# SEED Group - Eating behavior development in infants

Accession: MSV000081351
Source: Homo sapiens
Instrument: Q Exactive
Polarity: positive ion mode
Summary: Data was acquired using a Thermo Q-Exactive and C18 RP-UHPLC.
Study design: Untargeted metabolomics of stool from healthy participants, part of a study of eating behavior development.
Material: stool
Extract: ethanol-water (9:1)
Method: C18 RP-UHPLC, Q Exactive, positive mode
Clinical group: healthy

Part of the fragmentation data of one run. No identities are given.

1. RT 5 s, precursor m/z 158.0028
Ion m/z: 55.9348 78.9971 97.0075 106.9919 125.0024 128.9505 158.0028
relative abundance: 2 9 37 47 100 3 2

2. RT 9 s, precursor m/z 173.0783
Ion m/z: 56.9652 84.9597 86.0963 89.9399 90.9032 95.0855 97.0076 99.0032 102.9703 103.9559 107.9505 121.0073 122.0192 125.9613 126.0917 126.9719 130.9664 131.9062 131.9299 131.9507 132.0036 132.9026 139.0182 144.9825 148.9770 149.9406 149.9611 150.0142 150.9754 151.0180 155.9892 156.1385 161.9582 167.9721 170.9631 173.0784
relative abundance: 2 14 3 1 3 1 1 2 3 1 1 1 11 2 1 2 3 1 3 1 4 6 3 1 6 8 3 19 1 1 1 1 2 1 1 100

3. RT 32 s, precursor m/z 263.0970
Ion m/z: 85.0133 103.0239 121.0345 147.0501 165.0607 173.0658 191.0763 192.0780 205.0157 217.0921 218.0939 235.1025 263.0959
relative abundance: 2 12 4 28 10 9 31 2 3 100 8 7 3

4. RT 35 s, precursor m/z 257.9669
Ion m/z: 84.9586 100.0745 204.1132 216.9516 222.1238 234.9514 235.0478 235.9507 252.9621 257.9674
relative abundance: 4 8 4 6 4 100 4 5 6 12

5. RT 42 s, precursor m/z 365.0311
Ion m/z: 56.9655 131.0081 151.0342 163.0343 185.0122 203.0226 203.1178 207.0437 221.0333 225.0054 237.0713 239.0866 264.9972 265.0414 281.1495 318.9048 336.9133 337.0551 346.8996 365.0308
relative abundance: 2 2 8 94 5 21 3 2 9 2 6 100 7 3 3 2 3 7 8 55

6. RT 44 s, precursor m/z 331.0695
Ion m/z: 86.0965 141.0220 145.1336 159.0330 185.0121 203.0226 204.0261 221.0334 309.0672 312.9983 331.0697
relative abundance: 2 3 3 5 26 100 3 44 3 2 24

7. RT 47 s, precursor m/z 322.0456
Ion m/z: 56.9653 84.9598 88.0216 102.9702 120.9808 134.0270 196.0029 214.0136 235.0117 238.0135 242.0087 253.0236 256.0240 271.0347 272.0371 277.0952 281.0186 289.0451 290.0476 299.0292 300.0319 317.0402
relative abundance: 4 100 5 17 5 9 2 3 2 12 2 4 18 76 3 4 17 66 3 80 4 29

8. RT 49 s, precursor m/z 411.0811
Ion m/z: 56.9652 69.0700 72.0809 116.0711 143.0382 166.0719 183.0991 187.0277 193.0169 205.0384 211.0275 215.0224 223.0485 232.9289 233.0332 239.0252 249.0619 250.9386 257.0354 257.0801 271.0356 281.0884 285.0748 289.0443 310.9140 336.8646 350.8763 352.8716 354.8757 354.9879 365.0742 368.8833 370.8827 378.4262 383.0898 388.8914
relative abundance: 5 5 5 5 17 6 26 55 7 100 7 28 10 8 19 10 7 6 18 7 11 23 22 10 5 7 8 24 19 7 8 6 59 5 16 6

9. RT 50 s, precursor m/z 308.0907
Ion m/z: 56.9652 69.0339 87.0442 89.0598 140.0015 158.0125 192.0544 193.0168 207.1130 210.0650 211.0277 217.0921 239.0696 249.0410 253.1545 254.1577 257.0807 261.1181 262.1197 267.0647 275.0909 285.0753 286.0792 303.0858
relative abundance: 3 3 3 3 5 5 8 4 4 4 3 2 4 4 9 2 39 7 3 16 11 100 5 27

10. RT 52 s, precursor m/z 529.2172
Ion m/z: 133.0171 151.0279 177.0433 195.0541 203.0588 207.0545 221.0696 233.0695 247.0849 265.0954 277.0944 291.0746 292.0777
relative abundance: 4 2 12 2 5 3 12 4 8 3 4 100 5

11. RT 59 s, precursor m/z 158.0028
Ion m/z: 55.9349 56.9652 78.9972 84.0445 84.9598 97.0076 106.9919 114.9714 115.0466 124.0520 125.0025 128.9506 132.0806 135.9453 146.9614 158.0029
relative abundance: 3 2 7 4 3 36 41 2 8 4 100 3 2 2 2 2

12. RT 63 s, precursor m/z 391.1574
Ion m/z: 71.0858 149.0233 167.0338 230.1388 303.1407 304.1440 307.1646 347.1678 355.1863 391.1574
relative abundance: 3 21 2 4 100 5 5 7 5 67

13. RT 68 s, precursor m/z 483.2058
Ion m/z: 261.1305 319.1360 320.1396 483.2047
relative abundance: 18 100 5 83

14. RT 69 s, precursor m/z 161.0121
Ion m/z: 56.9653 72.0810 72.9374 84.9598 90.9476 100.0755 102.9703 113.9637 118.0464 120.9808 126.0438 131.9743 133.0173 133.0338 137.9869 138.0343 139.0515 141.9589 143.9970 149.0121 151.0279 161.0123
relative abundance: 18 3 7 100 4 3 22 37 3 10 4 22 8 3 4 6 6 3 4 3 8 7

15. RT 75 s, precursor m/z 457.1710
Ion m/z: 84.9018 86.0600 97.0941 103.8507 176.0202 243.1205 261.1305 287.1456 305.1559 349.1827 359.2024 373.1753 395.1422 439.1590 446.8372 457.1741
relative abundance: 2 3 2 3 3 3 4 16 31 28 5 4 5 10 3 100

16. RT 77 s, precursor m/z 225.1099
Ion m/z: 56.9652 59.0495 84.9597 85.0285 86.0965 89.0596 98.9753 103.0752 116.9855 121.0284 121.0650 133.0858 134.9964 136.0367 160.0282 174.9849 179.0224 184.9692 193.9457 201.0438 203.0221 203.9323 207.0990 207.9853 220.9067 225.1097
relative abundance: 4 3 9 3 3 3 5 5 5 4 3 2 5 2 3 11 4 100 3 3 3 3 4 8 6 64

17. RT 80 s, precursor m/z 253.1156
Ion m/z: 56.9653 69.0703 84.9598 87.0443 89.0599 102.9701 103.0392 110.0711 129.0222 141.0144 147.0328 161.9577 168.0380 170.0492 170.9632 171.0334 174.9848 179.1542 180.0381 189.0434 192.9408 198.0486 200.9820 201.9450 207.0543 209.9868 212.9388 217.0382 218.9923 229.0321 230.9296 234.9517 235.0483 235.9522 248.9402 253.1178
relative abundance: 14 6 13 2 4 4 2 3 4 5 12 9 2 4 3 6 10 7 8 38 4 17 5 2 22 15 4 7 9 8 11 100 4 8 23 69

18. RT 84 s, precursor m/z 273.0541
Ion m/z: 56.9653 84.9598 165.0222 183.0329 185.0119 201.0434 203.0229 204.9335 209.0121 227.0228 228.0264 232.9281 245.0332 246.0367 247.9498 250.0385 250.9385 256.9548 268.0490
relative abundance: 16 3 9 33 3 29 2 2 5 100 4 8 91 3 2 12 5 3 5

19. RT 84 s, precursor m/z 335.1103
Ion m/z: 56.9653 86.0965 89.0593 95.0856 107.0492 121.0653 133.0175 141.0223 148.0405 155.0380 159.0330 163.0280 177.0437 183.0328 189.0443 201.0434 207.0544 215.0598 219.0540 233.0689 253.0382 259.1155 271.0155 277.0426 289.0931 290.0937 291.0748 293.0095 293.0727 294.9178 311.0829 312.0856 317.0738 317.1202 317.9332 335.1107
relative abundance: 3 1 1 1 3 1 1 1 1 1 1 1 2 3 1 23 1 1 14 1 1 1 1 1 1 1 3 1 3 10 15 4 1 8 1 100

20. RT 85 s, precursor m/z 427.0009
Ion m/z: 95.0856 108.0615 156.9109 183.0318 201.0434 225.1090 236.9747 238.9902 254.9848 266.9858 284.9952 292.9639 310.9753 311.0270 329.0370 330.0404 331.9875 340.9931 347.0480 348.0481 355.0166 365.0585 373.0278 380.9977 399.0064 400.0096 417.0163 427.0011
relative abundance: 1 1 1 2 2 1 2 1 5 5 5 2 5 6 32 2 10 2 37 2 10 2 12 2 34 1 17 100

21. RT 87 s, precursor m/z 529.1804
Ion m/z: 68.0168 163.0288 205.7648 207.0538 233.0687 244.8354 251.0805 259.0856 277.0958 321.1213 322.1231 483.1751 484.1794 511.2361
relative abundance: 2 4 3 20 31 3 15 5 43 85 4 100 6 4

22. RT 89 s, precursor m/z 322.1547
Ion m/z: 84.9598 221.1288 252.9109 267.1701 268.1729 277.0951 299.0910 303.1408 304.1442 305.1469 322.1560
relative abundance: 4 5 3 18 5 4 4 100 30 2 19

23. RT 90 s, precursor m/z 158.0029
Ion m/z: 55.9349 56.9653 69.0338 78.9972 84.9598 86.0601 97.0076 106.9920 111.9684 114.9714 125.0026 128.9507 130.0499 135.9454 146.9612 153.9559
relative abundance: 5 2 2 7 5 10 37 40 2 3 100 5 5 3 3 2

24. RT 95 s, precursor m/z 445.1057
Ion m/z: 161.0646 163.0277 163.0610 189.0435 207.0540 233.0695 251.0802 259.0852 277.0952 303.1115 321.1219 365.1485 366.1519 445.1051
relative abundance: 3 5 2 5 13 20 10 4 19 2 19 59 4 100

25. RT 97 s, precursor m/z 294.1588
Ion m/z: 89.0597 131.0628 133.0860 153.0760 154.0748 161.0647 191.0762 217.0919 261.1182
relative abundance: 7 18 3 100 5 15 2 3 2

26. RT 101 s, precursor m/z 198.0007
Ion m/z: 56.9653 84.9598 91.0544 102.9703 155.0122 156.9743 164.0175 174.9850 175.9555 179.9902 184.9607 189.0438 198.0009
relative abundance: 5 14 2 2 4 7 11 100 5 4 4 4 38

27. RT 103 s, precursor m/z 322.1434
Ion m/z: 56.9651 189.0432 193.0647 207.0535 261.1306 262.1342 263.1357 264.1382 277.0956 303.1407 304.1442 305.1464 322.1442
relative abundance: 2 2 6 3 12 9 49 9 5 91 29 3 100

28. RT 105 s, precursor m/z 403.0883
Ion m/z: 70.0656 232.9277 243.0160 269.0311 307.1333 313.0560 335.1014 357.0835 358.0886
relative abundance: 2 2 5 12 2 26 3 100 5

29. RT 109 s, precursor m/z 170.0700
Ion m/z: 56.9652 69.0702 84.9598 88.9526 102.9702 104.0306 106.9631 110.9753 113.0359 120.9806 128.0191 128.9859 146.9965 148.0000 160.0571 161.0124 164.0173 165.0070
relative abundance: 21 3 23 14 5 4 3 14 8 2 2 44 100 3 3 2 3 16

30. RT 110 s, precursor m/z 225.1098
Ion m/z: 56.9652 84.9598 85.0282 90.9761 128.9857 146.9962 161.0121 164.0703 165.0544 174.9845 178.0330 184.9693 185.0473 189.0434 192.9113 193.9453 201.0070 201.9948 203.0587 207.0536 207.0760 207.9853 208.0598 219.0170 220.9060 221.0702 225.1094
relative abundance: 9 8 4 3 5 9 5 6 3 11 4 100 6 6 2 6 7 2 22 5 4 8 5 4 3 6 53

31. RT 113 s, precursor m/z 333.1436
Ion m/z: 149.0599 184.0936 187.1443 210.0914 212.1065 224.1069 226.0858 227.1177 227.2007 228.1016 228.1215 236.1078 238.0863 241.1339 252.1018 254.1180 255.1125 256.0961 268.0967 269.1279 270.1116 273.1228 274.1074 275.1100 280.0963 287.0105 287.1396 297.1223 298.1068 299.1108 305.0211 309.0676 310.0709 314.8784 315.1331 316.1368
relative abundance: 30 7 12 57 11 31 11 12 4 12 4 5 68 8 83 7 37 22 35 23 27 44 10 18 30 19 14 11 40 8 13 10 5 4 100 13

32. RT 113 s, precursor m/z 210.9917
Ion m/z: 56.9653 59.0497 70.0654 81.0701 84.9598 86.0967 93.0699 102.9703 105.0337 120.9808 139.0066 146.9959 149.0599 150.0912 151.1115 157.0172 161.9579 164.0176 165.0074 166.9502 175.0275 175.9553 176.9539 176.9808 182.9961 183.0174 184.9604 186.9646 187.0813 189.0425 200.0480 201.0069 202.0104 203.9337 204.9761 205.0921
relative abundance: 55 2 2 2 52 2 2 10 8 2 12 5 8 4 2 20 9 5 9 4 13 30 2 5 9 2 14 31 6 7 4 100 2 7 2 7

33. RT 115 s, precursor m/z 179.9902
Ion m/z: 56.9652 84.9598 88.9527 102.9701 111.9683 120.9810 121.0648 156.9742 174.9849 175.9847 176.9542 177.9521
relative abundance: 5 23 2 5 4 2 27 8 100 3 3 2

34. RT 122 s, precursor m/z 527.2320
Ion m/z: 89.0594 92.8661 98.9109 108.9264 118.0025 138.0549 187.1625 189.0432 207.0540 233.0703 251.0807 267.2920 277.0949 305.1559 321.1210 363.1636 364.1642 365.1488 366.1525 485.3053
relative abundance: 4 3 3 4 3 4 4 12 17 31 14 3 24 24 20 100 17 75 5 4

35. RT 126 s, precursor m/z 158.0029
Ion m/z: 55.9348 56.9652 78.9972 84.9598 97.0076 106.9919 125.0025 128.9507 146.9613
relative abundance: 3 3 7 4 38 40 100 3 2

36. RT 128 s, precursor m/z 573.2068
Ion m/z: 163.0280 189.0436 207.0540 229.1554 233.0699 251.0801 259.0852 277.0956 303.1113 321.1219 365.1486 366.1513 527.2010 528.2044
relative abundance: 6 6 19 2 29 16 7 27 4 30 100 6 90 7

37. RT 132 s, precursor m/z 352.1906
Ion m/z: 121.0075 123.0231 131.0282 137.0388 147.0231 149.0388 183.0776 193.0649 194.0683 219.0806 263.1064 264.1096 352.1918
relative abundance: 8 11 3 5 8 12 11 54 7 3 12 3 100

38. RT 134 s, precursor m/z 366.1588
Ion m/z: 56.9660 100.9910 119.0015 123.0231 135.0233 137.0391 138.0549 145.0170 147.0231 149.0385 163.0278 164.0316 168.0652 181.0387 183.0778 189.0433 190.0469 193.0649 194.0685 207.0551 208.0584 233.0696 234.0730 251.0800 252.0834 259.0849 277.0953 278.0985 303.1102 305.1564 306.1605 307.1620 308.1649 321.1217 322.1251 366.1585
relative abundance: 2 2 4 3 2 2 6 4 2 2 20 2 2 4 2 16 2 14 2 32 4 43 8 20 4 7 29 8 3 2 2 14 2 26 8 100

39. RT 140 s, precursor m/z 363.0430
Ion m/z: 81.0682 81.0735 84.9579 98.9733 116.9837 134.9940 177.0069 180.0445 197.0485 198.0546 208.0393 215.0589 218.9998 226.0499 231.9956 237.0102 255.0212 271.0862 275.1095 278.0118 279.0204 279.0892 289.0967 297.0310 304.1433 305.1564 317.0364 335.0480 336.0505 339.0424 344.0540 353.0592 354.0620 363.0435
relative abundance: 16 5 6 3 3 3 3 7 3 4 26 3 5 13 2 11 2 4 2 3 5 2 2 3 2 6 8 44 3 4 8 100 7 58

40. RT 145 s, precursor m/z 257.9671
Ion m/z: 84.9597 121.0647 137.1073 216.9530 230.9299 234.9516 235.0304 235.9512 248.9402 252.9623 253.0415 257.9673
relative abundance: 3 3 5 2 2 100 7 5 4 6 10 11
